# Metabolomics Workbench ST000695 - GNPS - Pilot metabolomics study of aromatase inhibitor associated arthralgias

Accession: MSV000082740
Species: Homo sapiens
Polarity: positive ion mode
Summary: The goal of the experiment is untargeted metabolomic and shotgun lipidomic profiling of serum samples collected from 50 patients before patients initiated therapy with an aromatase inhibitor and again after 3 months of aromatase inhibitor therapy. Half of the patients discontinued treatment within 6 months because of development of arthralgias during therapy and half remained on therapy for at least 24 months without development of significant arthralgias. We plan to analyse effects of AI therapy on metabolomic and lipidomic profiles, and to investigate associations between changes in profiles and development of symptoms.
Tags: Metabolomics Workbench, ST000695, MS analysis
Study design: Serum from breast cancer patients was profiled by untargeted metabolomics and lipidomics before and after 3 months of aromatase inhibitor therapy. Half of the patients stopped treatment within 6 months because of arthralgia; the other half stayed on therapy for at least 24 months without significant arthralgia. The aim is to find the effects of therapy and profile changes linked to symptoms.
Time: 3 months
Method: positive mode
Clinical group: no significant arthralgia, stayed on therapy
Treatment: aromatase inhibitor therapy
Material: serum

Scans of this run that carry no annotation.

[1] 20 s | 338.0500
• 71.034 : 196
• 73.031 : 42
• 88.059 : 167
• 105.085 : 34
• 141.053 : 36
• 177.032 : 990
• 179.030 : 999
• 232.031 : 75
• 283.035 : 42
• 285.030 : 177

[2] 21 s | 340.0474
• 71.039 : 131
• 73.035 : 59
• 88.064 : 120
• 90.061 : 60
• 177.043 : 321
• 179.040 : 999
• 181.037 : 322
• 232.042 : 53
• 234.040 : 41
• 285.044 : 58
• 287.044 : 102

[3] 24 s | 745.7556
• 112.899 : 244
• 136.943 : 349
• 138.932 : 271
• 218.944 : 764
• 276.902 : 287
• 292.879 : 933
• 294.871 : 414
• 300.943 : 388
• 302.946 : 999
• 318.916 : 779
• 358.920 : 261
• 450.807 : 292
• 482.956 : 303
• 563.929 : 327
• 581.910 : 748
• 663.865 : 355
• 696.424 : 273
• 745.748 : 282

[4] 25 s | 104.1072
• 58.068 : 257
• 59.075 : 23
• 60.084 : 272
• 104.109 : 999

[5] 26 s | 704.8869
• 114.894 : 207
• 278.896 : 835
• 292.873 : 241
• 294.871 : 459
• 300.947 : 335
• 360.896 : 183
• 442.914 : 432
• 458.880 : 207
• 480.930 : 169
• 524.735 : 332
• 524.903 : 464
• 524.925 : 332
• 540.862 : 179
• 540.880 : 484
• 548.955 : 181
• 606.760 : 380
• 674.841 : 200
• 704.889 : 999

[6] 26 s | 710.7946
• 136.943 : 190
• 234.916 : 267
• 236.911 : 192
• 284.974 : 625
• 292.874 : 258
• 300.947 : 534
• 316.919 : 327
• 382.945 : 197
• 448.979 : 373
• 464.952 : 308
• 514.867 : 517
• 530.817 : 275
• 530.986 : 284
• 546.797 : 265
• 546.955 : 999
• 612.818 : 232
• 661.398 : 207
• 710.802 : 486

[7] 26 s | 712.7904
• 112.895 : 202
• 136.940 : 309
• 218.942 : 390
• 236.906 : 292
• 286.973 : 179
• 292.872 : 542
• 294.873 : 399
• 302.947 : 331
• 316.917 : 226
• 434.830 : 220
• 450.978 : 291
• 464.949 : 182
• 466.940 : 228
• 530.993 : 195
• 532.816 : 999
• 548.966 : 346
• 554.856 : 199
• 614.812 : 314

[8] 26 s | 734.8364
• 112.896 : 67
• 136.940 : 113
• 218.944 : 110
• 234.918 : 72
• 276.899 : 272
• 292.873 : 511
• 300.944 : 147
• 308.853 : 150
• 316.919 : 212
• 456.879 : 268
• 472.852 : 274
• 496.885 : 74
• 538.876 : 158
• 554.856 : 462
• 570.825 : 255
• 636.858 : 223
• 636.881 : 105
• 734.828 : 999

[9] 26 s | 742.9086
• 136.940 : 185
• 218.943 : 178
• 234.915 : 56
• 284.974 : 122
• 300.945 : 392
• 316.922 : 340
• 382.949 : 120
• 398.916 : 193
• 464.954 : 278
• 480.925 : 310
• 496.889 : 60
• 546.957 : 137
• 562.928 : 633
• 578.892 : 149
• 578.914 : 142
• 644.928 : 225
• 660.916 : 92
• 742.908 : 999

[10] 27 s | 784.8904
• 234.921 : 305
• 276.900 : 507
• 292.877 : 888
• 294.871 : 545
• 300.946 : 245
• 308.846 : 217
• 310.841 : 242
• 316.912 : 283
• 490.821 : 868
• 522.913 : 317
• 538.887 : 646
• 578.898 : 255
• 588.794 : 336
• 588.824 : 321
• 604.790 : 554
• 620.885 : 326
• 686.957 : 416
• 784.884 : 999

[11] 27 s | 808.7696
• 136.940 : 284
• 284.975 : 439
• 292.877 : 321
• 300.944 : 885
• 316.917 : 431
• 448.977 : 274
• 464.954 : 913
• 480.921 : 369
• 530.812 : 237
• 546.956 : 999
• 562.929 : 505
• 612.849 : 285
• 628.951 : 248
• 628.978 : 216
• 644.921 : 413
• 710.918 : 217
• 710.970 : 375
• 808.777 : 692

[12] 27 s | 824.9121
• 218.942 : 119
• 284.976 : 137
• 300.945 : 468
• 316.922 : 320
• 382.949 : 184
• 398.923 : 143
• 448.969 : 131
• 464.952 : 326
• 480.925 : 484
• 546.957 : 289
• 562.929 : 557
• 578.900 : 111
• 644.930 : 399
• 660.903 : 213
• 726.915 : 79
• 726.942 : 218
• 742.893 : 134
• 824.908 : 999

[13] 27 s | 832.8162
• 276.899 : 123
• 292.874 : 579
• 300.950 : 87
• 316.921 : 198
• 456.887 : 230
• 472.860 : 333
• 480.921 : 111
• 488.838 : 124
• 538.890 : 126
• 554.857 : 379
• 570.835 : 103
• 578.896 : 141
• 628.803 : 96
• 636.858 : 235
• 652.835 : 364
• 660.923 : 98
• 734.836 : 332
• 832.813 : 999

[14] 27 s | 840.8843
• 136.940 : 107
• 218.941 : 165
• 234.918 : 133
• 300.947 : 328
• 316.919 : 412
• 382.949 : 114
• 398.921 : 241
• 464.955 : 273
• 480.925 : 520
• 496.901 : 211
• 562.924 : 572
• 578.897 : 415
• 644.933 : 148
• 660.905 : 424
• 676.879 : 150
• 742.912 : 371
• 758.876 : 103
• 840.884 : 999

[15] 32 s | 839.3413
• 425.136 : 511
• 453.168 : 999
• 839.340 : 141

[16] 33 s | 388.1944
• 77.039 : 31
• 79.052 : 34
• 85.024 : 36
• 105.071 : 999
• 106.073 : 619
• 121.062 : 65
• 122.065 : 87
• 129.058 : 76
• 147.064 : 54
• 268.127 : 67
• 329.181 : 40
• 370.171 : 42
• 371.285 : 70
• 371.316 : 73

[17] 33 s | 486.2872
• 55.060 : 8
• 83.084 : 18
• 100.112 : 185
• 105.071 : 31
• 121.066 : 6
• 205.148 : 7
• 267.120 : 6
• 337.230 : 13
• 387.182 : 57
• 451.346 : 7
• 469.342 : 66
• 486.282 : 999

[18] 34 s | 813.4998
• 425.135 : 380
• 426.139 : 525
• 427.136 : 999
• 453.165 : 115
• 813.493 : 950

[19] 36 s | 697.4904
• 283.186 : 36
• 416.211 : 62
• 425.139 : 44
• 433.244 : 55
• 437.175 : 46
• 437.198 : 149
• 453.167 : 999
• 455.180 : 118
• 695.222 : 35
• 697.490 : 761

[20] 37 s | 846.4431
• 119.086 : 107
• 281.139 : 63
• 415.211 : 999
• 432.237 : 408
• 846.441 : 158

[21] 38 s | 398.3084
• 57.075 : 47
• 59.052 : 78
• 103.077 : 79
• 119.083 : 216
• 120.089 : 145
• 133.083 : 81
• 159.140 : 216
• 177.108 : 62
• 203.169 : 44
• 283.170 : 485
• 363.289 : 89
• 381.253 : 61
• 381.284 : 999
• 386.184 : 92
• 389.786 : 46
• 398.307 : 715

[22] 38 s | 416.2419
• 119.086 : 999
• 120.089 : 572
• 135.080 : 46

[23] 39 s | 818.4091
• 119.086 : 103
• 135.083 : 31
• 281.140 : 54
• 387.179 : 235
• 404.207 : 131
• 415.211 : 999
• 432.235 : 542
• 818.406 : 162

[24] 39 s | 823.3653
• 409.161 : 258
• 409.243 : 42
• 437.193 : 999
• 453.169 : 79
• 823.355 : 283

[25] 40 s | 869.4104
• 453.167 : 395
• 454.171 : 602
• 455.168 : 999

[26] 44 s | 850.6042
• 119.086 : 28
• 120.089 : 15
• 145.122 : 8
• 159.138 : 9
• 415.211 : 46
• 416.214 : 95
• 417.216 : 137
• 418.220 : 108
• 419.222 : 37
• 432.235 : 24
• 433.243 : 49
• 434.246 : 67
• 435.245 : 57
• 436.250 : 22
• 437.192 : 34
• 438.198 : 11
• 833.574 : 14
• 850.606 : 999

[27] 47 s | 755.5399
• 89.062 : 33
• 119.086 : 21
• 120.090 : 32
• 133.086 : 41
• 191.123 : 33
• 322.233 : 74
• 341.181 : 33
• 341.235 : 69
• 341.257 : 76
• 387.195 : 35
• 415.207 : 180
• 416.206 : 20
• 416.227 : 36
• 437.206 : 57
• 453.170 : 413
• 454.161 : 25
• 455.177 : 42
• 755.532 : 999

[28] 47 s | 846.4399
• 119.086 : 91
• 281.138 : 56
• 415.212 : 999
• 432.239 : 315
• 846.444 : 102

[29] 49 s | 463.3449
• 59.058 : 108
• 89.064 : 94
• 99.077 : 58
• 103.073 : 59
• 119.085 : 201
• 120.088 : 157
• 135.079 : 74
• 136.087 : 58
• 145.126 : 93
• 159.137 : 129
• 249.173 : 109
• 299.207 : 57
• 417.213 : 84
• 418.218 : 434
• 418.241 : 56
• 427.328 : 68
• 454.832 : 482
• 463.339 : 999

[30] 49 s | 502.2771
• 88.076 : 171
• 119.087 : 113
• 135.081 : 26
• 135.116 : 24
• 279.234 : 18
• 281.136 : 23
• 281.248 : 40
• 291.229 : 28
• 317.266 : 24
• 319.262 : 35
• 415.213 : 205
• 431.350 : 30
• 449.349 : 28
• 449.373 : 22
• 457.209 : 24
• 467.376 : 84
• 485.389 : 27
• 502.278 : 999

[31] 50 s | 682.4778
• 59.054 : 20
• 89.062 : 18
• 119.088 : 37
• 133.085 : 13
• 177.109 : 13
• 191.126 : 26
• 268.147 : 35
• 278.709 : 16
• 281.136 : 14
• 415.209 : 177
• 432.231 : 47
• 453.167 : 37
• 454.176 : 39
• 455.171 : 27
• 673.974 : 21
• 673.996 : 22
• 680.268 : 15
• 682.486 : 999

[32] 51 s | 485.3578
• 59.054 : 182
• 89.063 : 56
• 103.077 : 90
• 133.087 : 307
• 189.114 : 81
• 191.127 : 122
• 243.249 : 230
• 291.271 : 378
• 414.347 : 571
• 432.352 : 522
• 450.356 : 94
• 467.377 : 255
• 468.381 : 256
• 476.842 : 516
• 485.351 : 999

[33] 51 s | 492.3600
• 147.099 : 94
• 159.133 : 24
• 184.073 : 53
• 363.176 : 388
• 447.203 : 609
• 475.297 : 338
• 483.849 : 405
• 492.367 : 999

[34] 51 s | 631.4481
• 437.193 : 999
• 622.936 : 100

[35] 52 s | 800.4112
• 119.086 : 78
• 281.135 : 62
• 313.122 : 129
• 369.181 : 641
• 386.207 : 252
• 397.207 : 46
• 415.212 : 999
• 432.236 : 276
• 800.413 : 166

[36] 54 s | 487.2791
• 59.063 : 166
• 119.088 : 7
• 189.118 : 17
• 195.034 : 27
• 433.374 : 13
• 434.344 : 25
• 487.281 : 999

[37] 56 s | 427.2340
• 59.063 : 334
• 173.156 : 37
• 216.199 : 21
• 283.177 : 23
• 363.324 : 53
• 410.185 : 38
• 410.314 : 151
• 427.234 : 999

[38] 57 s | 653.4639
• 59.051 : 16
• 89.056 : 26
• 101.058 : 14
• 133.085 : 24
• 133.106 : 16
• 159.139 : 13
• 195.031 : 28
• 217.192 : 40
• 237.081 : 35
• 333.220 : 12
• 437.187 : 50
• 556.440 : 72
• 593.161 : 8
• 593.199 : 25
• 593.223 : 25
• 635.305 : 17
• 644.942 : 56
• 653.458 : 999

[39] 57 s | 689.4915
• 89.062 : 27
• 115.119 : 11
• 274.282 : 35
• 275.274 : 27
• 282.194 : 36
• 391.166 : 18
• 453.158 : 11
• 453.175 : 34
• 495.202 : 139
• 495.232 : 36
• 680.967 : 46
• 689.488 : 999

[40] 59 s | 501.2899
• 59.063 : 73
• 119.087 : 40
• 415.215 : 25
• 419.181 : 126
• 501.295 : 999

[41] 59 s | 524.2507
• 331.129 : 133
• 377.092 : 50
• 387.188 : 65
• 395.101 : 200
• 433.154 : 84
• 450.148 : 35
• 451.163 : 999
• 507.221 : 47
• 524.256 : 131

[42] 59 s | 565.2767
• 59.063 : 77
• 103.078 : 33
• 133.085 : 40
• 145.121 : 35
• 159.134 : 49
• 177.117 : 36
• 195.036 : 29
• 203.161 : 38
• 205.153 : 34
• 235.159 : 26
• 371.050 : 82
• 393.092 : 27
• 505.165 : 53
• 505.319 : 123
• 509.211 : 66
• 548.293 : 66
• 556.893 : 251
• 565.282 : 999

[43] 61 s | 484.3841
• 100.113 : 91
• 173.153 : 117
• 217.183 : 120
• 251.128 : 53
• 279.226 : 94
• 327.211 : 46
• 331.268 : 46
• 333.277 : 39
• 385.347 : 110
• 389.336 : 99
• 395.339 : 167
• 403.357 : 297
• 403.391 : 79
• 413.340 : 477
• 431.350 : 698
• 449.361 : 421
• 467.371 : 826
• 484.385 : 999

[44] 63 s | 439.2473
• 85.068 : 74
• 95.047 : 78
• 111.043 : 56
• 119.085 : 999
• 133.064 : 108
• 133.090 : 123
• 145.104 : 32
• 195.033 : 75
• 239.158 : 165
• 240.165 : 290
• 261.097 : 129
• 261.114 : 826
• 353.233 : 226
• 421.341 : 55

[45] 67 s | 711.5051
• 173.156 : 999

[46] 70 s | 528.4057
• 117.094 : 26
• 119.091 : 39
• 133.086 : 27
• 177.112 : 38
• 297.262 : 33
• 371.223 : 153
• 387.250 : 80
• 439.360 : 125
• 447.391 : 40
• 457.373 : 81
• 475.372 : 73
• 475.401 : 31
• 493.366 : 48
• 493.391 : 63
• 511.337 : 43
• 511.395 : 271
• 519.884 : 33
• 528.404 : 999

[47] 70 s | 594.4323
• 59.054 : 55
• 103.074 : 28
• 115.111 : 30
• 133.086 : 31
• 159.135 : 55
• 159.146 : 42
• 177.112 : 22
• 219.161 : 16
• 235.148 : 17
• 247.197 : 17
• 270.706 : 18
• 281.134 : 28
• 281.155 : 74
• 299.261 : 58
• 316.289 : 59
• 577.273 : 113
• 585.924 : 228
• 594.430 : 999

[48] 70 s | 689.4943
• 59.058 : 250
• 103.078 : 55
• 133.090 : 562
• 159.139 : 273
• 173.164 : 214
• 191.125 : 299
• 274.273 : 999
• 275.284 : 404
• 321.240 : 194
• 672.486 : 140

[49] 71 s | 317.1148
• 67.056 : 39
• 81.068 : 32
• 95.084 : 23
• 96.090 : 18
• 97.108 : 36
• 134.103 : 28
• 136.928 : 84
• 151.108 : 15
• 156.148 : 45
• 246.230 : 75
• 256.964 : 254
• 264.242 : 20
• 274.980 : 30
• 282.251 : 458
• 300.261 : 339
• 317.115 : 999

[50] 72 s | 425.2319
• 59.063 : 52
• 99.048 : 81
• 119.083 : 229
• 133.066 : 215
• 133.071 : 109
• 144.096 : 73
• 151.074 : 341
• 157.095 : 51
• 159.117 : 904
• 169.099 : 193
• 187.114 : 999
• 203.105 : 116
• 233.112 : 186
• 275.157 : 135
• 291.154 : 69
• 365.133 : 155
• 379.219 : 79
• 408.296 : 123

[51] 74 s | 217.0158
• 55.055 : 57
• 83.045 : 159
• 98.976 : 112
• 133.975 : 22
• 155.073 : 169
• 189.126 : 53
• 217.018 : 999

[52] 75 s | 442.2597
• 119.085 : 108
• 133.065 : 41
• 207.102 : 42
• 263.129 : 202
• 397.199 : 999
• 425.309 : 32
• 442.261 : 267

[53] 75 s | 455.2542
• 59.063 : 889
• 395.103 : 35
• 401.339 : 79
• 446.845 : 130
• 455.255 : 999

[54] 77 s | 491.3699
• 116.968 : 37
• 184.071 : 150
• 195.028 : 53
• 195.037 : 147
• 195.046 : 75
• 221.169 : 68
• 377.268 : 45
• 387.251 : 45
• 394.356 : 68
• 431.245 : 159
• 473.341 : 332
• 491.366 : 999

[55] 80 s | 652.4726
• 59.062 : 52
• 89.060 : 21
• 103.078 : 23
• 115.109 : 20
• 147.099 : 11
• 159.135 : 48
• 163.070 : 23
• 184.067 : 41
• 237.089 : 28
• 292.717 : 16
• 520.343 : 93
• 579.299 : 11
• 592.219 : 22
• 592.283 : 194
• 625.191 : 80
• 635.358 : 11
• 643.952 : 100
• 652.470 : 999

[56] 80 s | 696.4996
• 59.063 : 28
• 89.062 : 28
• 161.117 : 19
• 195.038 : 10
• 522.353 : 17
• 567.097 : 35
• 623.159 : 146
• 679.228 : 76
• 696.505 : 999

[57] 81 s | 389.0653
• 116.968 : 295
• 134.980 : 49
• 152.992 : 32
• 195.036 : 999
• 371.052 : 188
• 389.068 : 59

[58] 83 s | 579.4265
• 104.107 : 30
• 184.074 : 117
• 185.079 : 34
• 452.172 : 50
• 465.182 : 34
• 503.332 : 65
• 519.301 : 40
• 520.333 : 118
• 520.355 : 52
• 521.344 : 999
• 523.112 : 58
• 570.913 : 72

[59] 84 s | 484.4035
• 101.058 : 80
• 119.080 : 70
• 135.120 : 74
• 184.071 : 97
• 185.081 : 87
• 189.134 : 44
• 291.263 : 109
• 293.253 : 109
• 389.342 : 157
• 395.328 : 63
• 403.359 : 571
• 413.321 : 65
• 421.377 : 131
• 431.351 : 999
• 449.364 : 530
• 467.246 : 69
• 467.369 : 841
• 484.397 : 105

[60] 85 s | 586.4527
• 89.056 : 28
• 117.097 : 16
• 133.084 : 59
• 177.111 : 44
• 221.143 : 33
• 265.163 : 6
• 299.137 : 6
• 300.139 : 6
• 415.257 : 149
• 465.212 : 24
• 504.315 : 33
• 527.211 : 34
• 569.420 : 118
• 569.445 : 78
• 577.923 : 18
• 586.447 : 999

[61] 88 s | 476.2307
• 375.115 : 50
• 419.086 : 54
• 431.175 : 999
• 435.119 : 159
• 476.233 : 432

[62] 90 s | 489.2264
• 59.063 : 246
• 105.069 : 44
• 119.088 : 45
• 135.088 : 16
• 195.033 : 13
• 279.195 : 23
• 416.226 : 56
• 418.356 : 75
• 431.178 : 28
• 471.273 : 20
• 472.275 : 107
• 489.229 : 999

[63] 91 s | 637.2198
• 59.061 : 94
• 195.035 : 55
• 520.347 : 15
• 577.211 : 33
• 577.375 : 113
• 577.397 : 30
• 595.378 : 8
• 637.216 : 999

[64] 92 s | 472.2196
• 116.968 : 92
• 141.070 : 449
• 195.035 : 681
• 278.190 : 999
• 472.217 : 260

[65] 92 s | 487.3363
• 292.234 : 52
• 303.231 : 57
• 310.244 : 43
• 321.239 : 97
• 367.358 : 70
• 383.148 : 36
• 398.351 : 66
• 406.371 : 37
• 415.354 : 52
• 416.359 : 416
• 427.018 : 68
• 433.379 : 33
• 434.371 : 647
• 452.373 : 152
• 469.381 : 87
• 470.322 : 32
• 470.390 : 999
• 487.337 : 363

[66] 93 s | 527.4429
• 59.063 : 325
• 104.105 : 27
• 141.069 : 20
• 219.172 : 130
• 220.177 : 66
• 308.165 : 48
• 309.158 : 17
• 309.170 : 49
• 386.274 : 11
• 468.280 : 44
• 527.442 : 999

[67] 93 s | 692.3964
• 141.070 : 248
• 278.190 : 999
• 518.315 : 35
• 692.395 : 859

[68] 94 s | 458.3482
• 71.087 : 46
• 89.061 : 43
• 119.083 : 55
• 121.064 : 130
• 133.081 : 31
• 143.107 : 43
• 165.089 : 93
• 179.145 : 49
• 199.168 : 77
• 209.111 : 39
• 247.209 : 64
• 281.254 : 61
• 291.227 : 135
• 315.180 : 619
• 405.350 : 55
• 441.218 : 95
• 441.317 : 976
• 458.348 : 999

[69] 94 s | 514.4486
• 100.114 : 151
• 116.966 : 135
• 119.085 : 91
• 152.990 : 52
• 195.040 : 516
• 237.079 : 999
• 303.273 : 73
• 391.347 : 83
• 415.210 : 106
• 415.351 : 219
• 415.369 : 128
• 433.366 : 398
• 443.388 : 66
• 451.374 : 133
• 461.384 : 154
• 469.385 : 581
• 479.403 : 69
• 497.422 : 186

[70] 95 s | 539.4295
• 235.240 : 86
• 343.254 : 103
• 345.271 : 52
• 345.289 : 104
• 391.352 : 262
• 407.309 : 56
• 467.375 : 121
• 467.406 : 90
• 468.384 : 60
• 485.395 : 123
• 486.406 : 185
• 486.437 : 92
• 503.416 : 700
• 504.409 : 360
• 521.416 : 999
• 522.430 : 96
• 522.446 : 128
• 539.428 : 658

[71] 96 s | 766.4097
• 141.072 : 138
• 278.192 : 999
• 766.405 : 906

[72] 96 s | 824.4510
• 141.069 : 150
• 278.191 : 629
• 824.446 : 999

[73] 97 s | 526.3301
• 141.073 : 129
• 204.095 : 25
• 219.176 : 727
• 308.167 : 307
• 327.195 : 74
• 348.309 : 22
• 385.271 : 23
• 509.385 : 79
• 526.336 : 999

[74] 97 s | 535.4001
• 104.104 : 34
• 104.110 : 51
• 162.956 : 128
• 195.035 : 163
• 255.160 : 107
• 363.190 : 95
• 475.208 : 73
• 476.222 : 999
• 518.406 : 38
